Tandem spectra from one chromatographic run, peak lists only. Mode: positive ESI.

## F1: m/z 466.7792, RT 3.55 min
m/z 133.067 intensiteit 110,
m/z 136.076 intensiteit 161,
m/z 141.100 intensiteit 184,
m/z 169.098 intensiteit 178,
m/z 170.100 intensiteit 112,
m/z 183.115 intensiteit 129,
m/z 201.125 intensiteit 999,
m/z 205.100 intensiteit 142,
m/z 229.118 intensiteit 204,
m/z 235.109 intensiteit 161,
m/z 243.138 intensiteit 117,
m/z 260.196 intensiteit 154,
m/z 263.142 intensiteit 110,
m/z 273.107 intensiteit 111,
m/z 279.137 intensiteit 128,
m/z 306.694 intensiteit 166,
m/z 360.144 intensiteit 131,
m/z 370.877 intensiteit 122,
m/z 398.200 intensiteit 115,
m/z 405.901 intensiteit 115,
m/z 428.287 intensiteit 372,
m/z 429.309 intensiteit 157

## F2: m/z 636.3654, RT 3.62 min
m/z 102.059 intensiteit 175,
m/z 129.103 intensiteit 241,
m/z 132.103 intensiteit 468,
m/z 136.074 intensiteit 220,
m/z 185.165 intensiteit 477,
m/z 213.160 intensiteit 999,
m/z 215.140 intensiteit 290,
m/z 216.145 intensiteit 182,
m/z 230.117 intensiteit 367,
m/z 236.110 intensiteit 162,
m/z 243.138 intensiteit 230,
m/z 247.112 intensiteit 164,
m/z 265.124 intensiteit 329,
m/z 293.117 intensiteit 232,
m/z 295.167 intensiteit 340,
m/z 333.228 intensiteit 171,
m/z 342.205 intensiteit 574,
m/z 343.211 intensiteit 232,
m/z 358.162 intensiteit 270,
m/z 413.214 intensiteit 225,
m/z 422.794 intensiteit 180,
m/z 498.692 intensiteit 169

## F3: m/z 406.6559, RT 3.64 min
m/z 120.081 intensiteit 460,
m/z 127.088 intensiteit 457,
m/z 129.104 intensiteit 248,
m/z 132.102 intensiteit 970,
m/z 155.082 intensiteit 999,
m/z 176.101 intensiteit 253,
m/z 197.134 intensiteit 271,
m/z 222.119 intensiteit 248,
m/z 245.187 intensiteit 360,
m/z 252.135 intensiteit 401,
m/z 271.124 intensiteit 345,
m/z 284.129 intensiteit 292,
m/z 294.184 intensiteit 248,
m/z 318.153 intensiteit 380,
m/z 323.214 intensiteit 321,
m/z 328.136 intensiteit 336,
m/z 329.109 intensiteit 321,
m/z 330.139 intensiteit 295,
m/z 341.105 intensiteit 386,
m/z 351.203 intensiteit 324,
m/z 396.244 intensiteit 245,
m/z 406.655 intensiteit 551

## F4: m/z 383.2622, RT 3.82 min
m/z 109.064 intensiteit 86,
m/z 113.060 intensiteit 55,
m/z 115.079 intensiteit 142,
m/z 120.080 intensiteit 75,
m/z 127.078 intensiteit 81,
m/z 130.074 intensiteit 55,
m/z 158.118 intensiteit 273,
m/z 234.913 intensiteit 53,
m/z 246.172 intensiteit 55,
m/z 270.132 intensiteit 56,
m/z 274.233 intensiteit 60,
m/z 295.711 intensiteit 55,
m/z 303.725 intensiteit 91,
m/z 304.215 intensiteit 999,
m/z 304.715 intensiteit 414,
m/z 305.145 intensiteit 53,
m/z 305.218 intensiteit 124,
m/z 317.229 intensiteit 60,
m/z 323.187 intensiteit 53,
m/z 330.947 intensiteit 55,
m/z 332.233 intensiteit 67,
m/z 365.805 intensiteit 56

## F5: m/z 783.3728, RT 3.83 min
m/z 101.068 intensiteit 363,
m/z 118.088 intensiteit 357,
m/z 130.067 intensiteit 352,
m/z 183.151 intensiteit 541,
m/z 211.145 intensiteit 569,
m/z 225.101 intensiteit 380,
m/z 229.155 intensiteit 575,
m/z 230.190 intensiteit 374,
m/z 305.166 intensiteit 363,
m/z 368.257 intensiteit 402,
m/z 369.146 intensiteit 502,
m/z 415.243 intensiteit 999,
m/z 416.246 intensiteit 592,
m/z 432.134 intensiteit 463,
m/z 437.679 intensiteit 413,
m/z 441.324 intensiteit 681,
m/z 466.189 intensiteit 497,
m/z 536.260 intensiteit 524,
m/z 536.298 intensiteit 469,
m/z 551.280 intensiteit 938,
m/z 579.283 intensiteit 575,
m/z 584.273 intensiteit 402

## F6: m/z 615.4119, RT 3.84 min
m/z 129.102 intensiteit 482,
m/z 132.101 intensiteit 162,
m/z 165.071 intensiteit 147,
m/z 217.129 intensiteit 193,
m/z 225.125 intensiteit 472,
m/z 229.162 intensiteit 166,
m/z 242.187 intensiteit 376,
m/z 243.138 intensiteit 999,
m/z 244.135 intensiteit 251,
m/z 260.201 intensiteit 701,
m/z 261.197 intensiteit 183,
m/z 325.183 intensiteit 172,
m/z 328.231 intensiteit 215,
m/z 353.887 intensiteit 164,
m/z 356.221 intensiteit 232,
m/z 373.284 intensiteit 330,
m/z 392.829 intensiteit 157,
m/z 411.179 intensiteit 153,
m/z 473.175 intensiteit 168,
m/z 484.320 intensiteit 213,
m/z 568.389 intensiteit 198,
m/z 615.416 intensiteit 223

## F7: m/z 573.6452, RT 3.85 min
m/z 120.081 intensiteit 389,
m/z 166.082 intensiteit 353,
m/z 186.134 intensiteit 235,
m/z 199.195 intensiteit 238,
m/z 201.125 intensiteit 999,
m/z 229.119 intensiteit 392,
m/z 231.164 intensiteit 297,
m/z 240.167 intensiteit 245,
m/z 294.184 intensiteit 333,
m/z 327.826 intensiteit 242,
m/z 356.217 intensiteit 251,
m/z 407.271 intensiteit 500,
m/z 473.655 intensiteit 290,
m/z 477.762 intensiteit 264,
m/z 478.980 intensiteit 248,
m/z 482.358 intensiteit 255,
m/z 491.324 intensiteit 264,
m/z 497.278 intensiteit 261,
m/z 497.964 intensiteit 248,
m/z 505.793 intensiteit 290,
m/z 542.268 intensiteit 395,
m/z 542.702 intensiteit 245

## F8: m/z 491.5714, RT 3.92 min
m/z 107.048 intensiteit 295,
m/z 127.088 intensiteit 598,
m/z 136.076 intensiteit 452,
m/z 137.079 intensiteit 291,
m/z 155.082 intensiteit 736,
m/z 199.122 intensiteit 279,
m/z 233.130 intensiteit 515,
m/z 258.117 intensiteit 311,
m/z 263.143 intensiteit 999,
m/z 336.893 intensiteit 291,
m/z 342.122 intensiteit 311,
m/z 368.183 intensiteit 299,
m/z 370.242 intensiteit 303,
m/z 381.197 intensiteit 291,
m/z 412.698 intensiteit 307,
m/z 415.180 intensiteit 389,
m/z 431.179 intensiteit 307,
m/z 446.865 intensiteit 283,
m/z 447.737 intensiteit 303,
m/z 448.213 intensiteit 507,
m/z 472.571 intensiteit 425,
m/z 479.734 intensiteit 291

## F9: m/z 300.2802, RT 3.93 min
m/z 140.143 intensiteit 999,
m/z 143.081 intensiteit 233,
m/z 159.084 intensiteit 195,
m/z 159.936 intensiteit 207,
m/z 171.126 intensiteit 246,
m/z 183.010 intensiteit 217,
m/z 194.907 intensiteit 217,
m/z 210.162 intensiteit 207,
m/z 213.883 intensiteit 214,
m/z 235.169 intensiteit 198,
m/z 236.170 intensiteit 201,
m/z 238.932 intensiteit 198,
m/z 243.932 intensiteit 249,
m/z 251.901 intensiteit 201,
m/z 258.943 intensiteit 217,
m/z 262.942 intensiteit 204,
m/z 263.734 intensiteit 223,
m/z 264.234 intensiteit 198,
m/z 264.736 intensiteit 207,
m/z 281.158 intensiteit 201,
m/z 297.921 intensiteit 211,
m/z 298.180 intensiteit 243

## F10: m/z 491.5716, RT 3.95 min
m/z 120.082 intensiteit 284,
m/z 127.089 intensiteit 999,
m/z 129.125 intensiteit 305,
m/z 136.074 intensiteit 737,
m/z 155.082 intensiteit 694,
m/z 245.130 intensiteit 593,
m/z 245.183 intensiteit 626,
m/z 265.157 intensiteit 406,
m/z 269.106 intensiteit 309,
m/z 325.201 intensiteit 300,
m/z 339.169 intensiteit 326,
m/z 351.368 intensiteit 292,
m/z 372.758 intensiteit 288,
m/z 386.187 intensiteit 292,
m/z 391.902 intensiteit 356,
m/z 393.354 intensiteit 305,
m/z 397.200 intensiteit 313,
m/z 399.273 intensiteit 305,
m/z 419.184 intensiteit 385,
m/z 419.233 intensiteit 300,
m/z 464.221 intensiteit 313,
m/z 486.216 intensiteit 296

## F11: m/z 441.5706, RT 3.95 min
m/z 110.075 intensiteit 360,
m/z 132.102 intensiteit 686,
m/z 136.077 intensiteit 999,
m/z 155.084 intensiteit 369,
m/z 200.143 intensiteit 274,
m/z 213.121 intensiteit 467,
m/z 225.205 intensiteit 343,
m/z 240.939 intensiteit 304,
m/z 252.135 intensiteit 442,
m/z 264.134 intensiteit 317,
m/z 273.136 intensiteit 279,
m/z 289.112 intensiteit 270,
m/z 295.027 intensiteit 330,
m/z 298.029 intensiteit 296,
m/z 344.962 intensiteit 274,
m/z 354.055 intensiteit 300,
m/z 360.159 intensiteit 300,
m/z 363.168 intensiteit 300,
m/z 363.274 intensiteit 343,
m/z 367.205 intensiteit 373,
m/z 381.206 intensiteit 454,
m/z 430.506 intensiteit 274

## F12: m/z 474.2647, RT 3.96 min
m/z 136.077 intensiteit 999,
m/z 147.117 intensiteit 657,
m/z 201.124 intensiteit 841,
m/z 217.134 intensiteit 710,
m/z 229.123 intensiteit 570,
m/z 255.158 intensiteit 561,
m/z 259.132 intensiteit 666,
m/z 266.078 intensiteit 736,
m/z 270.193 intensiteit 631,
m/z 278.159 intensiteit 990,
m/z 282.862 intensiteit 648,
m/z 298.194 intensiteit 570,
m/z 331.120 intensiteit 587,
m/z 337.869 intensiteit 605,
m/z 362.137 intensiteit 570,
m/z 389.880 intensiteit 561,
m/z 397.902 intensiteit 570,
m/z 414.062 intensiteit 561,
m/z 436.531 intensiteit 570,
m/z 445.432 intensiteit 605,
m/z 448.888 intensiteit 648,
m/z 471.890 intensiteit 675

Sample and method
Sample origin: Homo sapiens
Acquired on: maXis
Study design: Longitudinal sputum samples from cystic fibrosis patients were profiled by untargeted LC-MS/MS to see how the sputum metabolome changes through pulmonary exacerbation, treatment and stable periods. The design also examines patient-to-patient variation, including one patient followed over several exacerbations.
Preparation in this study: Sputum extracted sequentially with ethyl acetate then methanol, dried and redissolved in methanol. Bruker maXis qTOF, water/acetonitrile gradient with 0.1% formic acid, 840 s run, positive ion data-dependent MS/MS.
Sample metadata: extract: ethyl acetate then methanol; clinical group: cystic fibrosis; method: Bruker maXis qTOF, positive mode, LC-MS/MS; material: sputum
Project: CF Sputum Samples Exacerbation Longitudinal
